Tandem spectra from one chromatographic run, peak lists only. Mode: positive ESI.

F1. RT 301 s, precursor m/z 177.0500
58.0654:72 119.0490:109 128.9504:64 146.9608:53 149.0234:999 153.9379:63

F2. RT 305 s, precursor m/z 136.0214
59.0746:16 70.9419:39 76.9332:34 79.0548:17 91.0541:29 95.0855:19 107.0490:28 117.9593:19 136.0215:999

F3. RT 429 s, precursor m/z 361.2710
50.6117:64 51.8023:48 55.8741:51 58.2116:43 63.5803:49 111.4471:57 132.4525:56 173.1765:59 203.6479:61 347.1627:298 361.2716:999

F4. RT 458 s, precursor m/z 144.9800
62.9294:196 103.9556:156 121.9661:999 144.9821:38

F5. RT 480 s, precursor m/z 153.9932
70.9581:71 71.9406:930 72.9375:313 80.9950:27 89.0021:645 89.9508:68 90.0008:129 90.9476:53 98.0072:380 101.0110:152 111.9845:44 112.9669:999 113.9637:440 114.0914:286 117.9598:154 118.9673:35 130.9775:332 131.9743:175 135.9704:103 140.9749:30

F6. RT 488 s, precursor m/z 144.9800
62.9295:207 103.9556:171 121.9662:999 144.9822:36

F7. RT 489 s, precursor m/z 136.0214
121.0888:29 136.0216:999

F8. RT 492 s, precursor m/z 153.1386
70.9583:43 71.9406:447 79.9972:38 88.0044:325 89.0020:894 89.9512:30 90.0010:111 95.0598:24 97.0096:176 98.0073:467 99.0063:32 100.0144:239 101.0114:198 109.0196:29 110.0173:23 111.0205:27 112.0186:96 112.9668:480 115.9647:112 117.9599:136 130.9772:187 131.8796:24 135.9704:47 153.1387:999

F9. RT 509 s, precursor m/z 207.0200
115.9642:999 116.9722:52 133.9747:298 142.9751:22 156.9911:41 165.9913:71 184.0015:107

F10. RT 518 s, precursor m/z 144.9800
62.9295:191 103.9556:191 121.9662:999 144.9822:34

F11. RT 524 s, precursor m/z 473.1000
57.0705:408 59.9907:279 64.9778:722 116.0529:677 117.0551:61 172.1152:999 174.1111:76 184.8889:89 200.9523:613 291.9331:73 369.7549:70 473.1029:462

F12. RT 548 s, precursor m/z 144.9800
62.9295:189 103.9556:203 121.9661:999 144.9821:34

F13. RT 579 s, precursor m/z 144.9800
62.9295:184 103.9556:133 121.9662:999 144.9822:46

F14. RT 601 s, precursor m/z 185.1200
62.9295:109 103.9556:93 120.9650:51 121.9662:999 144.9822:227

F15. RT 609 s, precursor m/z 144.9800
62.9295:187 103.9556:178 121.9662:999 144.9822:38

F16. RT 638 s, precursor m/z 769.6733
56.0686:51 56.0786:49 143.1434:71 156.8880:61 213.0070:112 214.9856:365 229.0016:999 232.9967:147 247.0130:291 292.1461:68 358.7760:66 358.8246:91 451.3920:87

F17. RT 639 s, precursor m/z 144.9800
62.9295:196 103.9556:176 121.9662:999 144.9822:39

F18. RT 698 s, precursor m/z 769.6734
118.0922:60 130.9887:66 145.1757:71 197.0119:145 198.9909:143 213.0073:119 214.9855:578 229.0016:999 232.9978:287 247.0118:317 248.9924:86 439.1421:80 541.2686:76 556.6963:82 558.8606:87

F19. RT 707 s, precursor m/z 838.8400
90.9767:463 158.9642:624 226.9517:999 294.9384:42 362.9266:166 430.9139:77

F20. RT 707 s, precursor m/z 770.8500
90.9767:491 158.9642:577 226.9517:999 227.9536:22 294.9383:45 362.9260:146 430.9124:39

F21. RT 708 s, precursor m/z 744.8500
64.9778:548 90.9766:31 158.9643:30 200.9522:999 226.9523:61 336.9269:273 404.9160:31

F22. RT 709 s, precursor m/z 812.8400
64.9778:665 90.9769:84 104.0322:58 158.9645:56 200.9522:999 226.9519:95 336.9253:105 370.9273:70

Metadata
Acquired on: Q Exactive
Run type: blank
Data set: ONR Primary - Rat - fecal
